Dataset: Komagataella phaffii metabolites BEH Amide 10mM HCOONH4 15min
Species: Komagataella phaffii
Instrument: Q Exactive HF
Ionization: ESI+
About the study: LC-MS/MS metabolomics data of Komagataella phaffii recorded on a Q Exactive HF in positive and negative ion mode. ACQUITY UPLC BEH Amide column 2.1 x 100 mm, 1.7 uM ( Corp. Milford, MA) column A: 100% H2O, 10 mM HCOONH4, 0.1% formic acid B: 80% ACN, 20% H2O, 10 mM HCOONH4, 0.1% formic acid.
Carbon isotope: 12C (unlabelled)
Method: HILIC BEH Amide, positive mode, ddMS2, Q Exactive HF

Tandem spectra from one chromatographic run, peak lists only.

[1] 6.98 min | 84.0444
56.050=14, 84.044=100

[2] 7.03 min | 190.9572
108.904=100, 149.931=85, 167.941=16, 190.957=5

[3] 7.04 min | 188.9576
106.905=100, 147.931=86, 165.942=18, 188.958=7

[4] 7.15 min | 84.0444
56.050=17, 81.057=4, 84.044=100

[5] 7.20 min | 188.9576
106.905=100, 147.931=85, 165.942=17, 188.958=6

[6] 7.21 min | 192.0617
70.992=3, 77.965=2, 79.950=2, 100.024=5, 105.003=3, 108.904=19, 110.009=14, 128.019=100, 146.030=14, 149.931=7, 150.934=3, 151.035=12, 175.220=3

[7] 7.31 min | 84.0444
56.050=19, 84.044=100

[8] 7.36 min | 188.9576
106.905=100, 147.931=86, 165.942=18, 188.958=4

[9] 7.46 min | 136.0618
64.981=3, 136.062=100

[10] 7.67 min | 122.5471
50.021=61, 80.049=100

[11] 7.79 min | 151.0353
68.982=5, 89.060=100, 100.024=16, 105.003=7, 128.019=52, 146.030=13

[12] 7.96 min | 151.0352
82.014=6, 89.060=100, 100.024=15, 105.003=6, 118.035=10, 128.019=49, 146.030=11, 151.035=6

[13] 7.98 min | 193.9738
58.065=36, 84.096=8, 91.993=8, 135.044=100

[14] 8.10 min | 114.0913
66.098=13, 86.071=36, 114.091=100

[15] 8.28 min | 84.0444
56.050=18, 84.044=100

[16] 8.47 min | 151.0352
89.060=100, 100.024=12, 105.003=8, 118.035=5, 128.019=42, 146.030=6

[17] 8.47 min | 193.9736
58.065=42, 83.068=10, 135.044=100, 165.012=9, 177.815=9

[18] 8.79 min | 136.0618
61.052=5, 77.920=6, 133.980=6, 136.062=100

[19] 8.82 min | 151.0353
63.935=4, 64.938=4, 78.054=5, 85.881=5, 86.993=4, 89.060=100, 100.024=10, 128.019=25, 146.030=7

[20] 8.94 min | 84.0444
56.050=12, 63.047=4, 84.044=100

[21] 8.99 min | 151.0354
60.034=4, 89.060=100, 100.024=12, 116.040=4, 122.973=4, 128.019=29, 133.086=5

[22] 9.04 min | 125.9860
81.056=5, 84.960=100, 102.970=21

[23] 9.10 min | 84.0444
56.050=15, 84.044=100

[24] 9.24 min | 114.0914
70.276=10, 76.285=11, 86.071=38, 88.327=10, 92.299=12, 114.091=100

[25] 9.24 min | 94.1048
76.094=100, 79.993=11, 94.105=53

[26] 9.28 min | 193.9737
50.746=8, 51.678=7, 58.065=38, 64.491=8, 71.482=7, 73.198=7, 79.270=8, 84.183=9, 84.728=7, 111.352=7, 135.044=100

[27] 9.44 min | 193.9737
58.065=40, 116.900=8, 135.044=100

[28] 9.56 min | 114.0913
51.990=11, 86.071=34, 114.091=100

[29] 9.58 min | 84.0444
56.050=12, 77.880=4, 84.044=100

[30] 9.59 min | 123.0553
68.092=4, 80.049=11, 123.055=100

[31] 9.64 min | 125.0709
84.044=36, 125.071=100

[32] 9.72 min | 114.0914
86.071=18, 114.091=100

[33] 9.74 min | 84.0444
56.050=9, 84.044=100

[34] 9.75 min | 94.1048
53.901=15, 76.092=18, 76.094=100, 94.105=67

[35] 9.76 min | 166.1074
87.044=10, 124.087=100, 125.071=10, 148.087=3

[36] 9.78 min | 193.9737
53.030=8, 58.065=41, 77.905=12, 100.998=8, 127.902=8, 130.924=9, 135.044=100, 149.060=9

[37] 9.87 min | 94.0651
58.529=2, 61.552=2, 76.094=17, 81.239=2, 81.307=2, 92.405=3, 92.467=3, 94.065=100

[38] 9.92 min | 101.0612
54.929=2, 59.061=100, 60.045=3, 84.044=5, 101.061=25

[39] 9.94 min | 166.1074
87.044=9, 124.087=100, 125.071=11, 148.087=4

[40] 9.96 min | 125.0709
84.044=34, 125.071=100

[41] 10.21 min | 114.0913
79.054=10, 86.071=30, 114.091=100

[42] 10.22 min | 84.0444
56.050=11, 56.059=4, 84.044=100

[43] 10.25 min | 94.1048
76.094=100, 89.973=11, 94.105=70, 94.108=14

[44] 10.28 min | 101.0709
59.061=100, 60.045=4, 84.044=4, 101.071=11

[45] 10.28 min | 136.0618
136.022=13, 136.062=100, 136.087=12, 136.112=15

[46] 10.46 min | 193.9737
58.065=50, 67.908=12, 135.044=100, 136.872=13, 169.914=13

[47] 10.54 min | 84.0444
56.050=26, 84.044=100

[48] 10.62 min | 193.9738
58.065=46, 74.018=7, 123.117=7, 135.044=100

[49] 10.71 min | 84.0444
56.050=16, 84.044=100

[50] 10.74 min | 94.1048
71.958=9, 76.094=100, 77.903=10, 77.919=9, 94.105=46

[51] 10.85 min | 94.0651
64.415=2, 76.094=21, 88.388=2, 92.155=3, 94.065=100
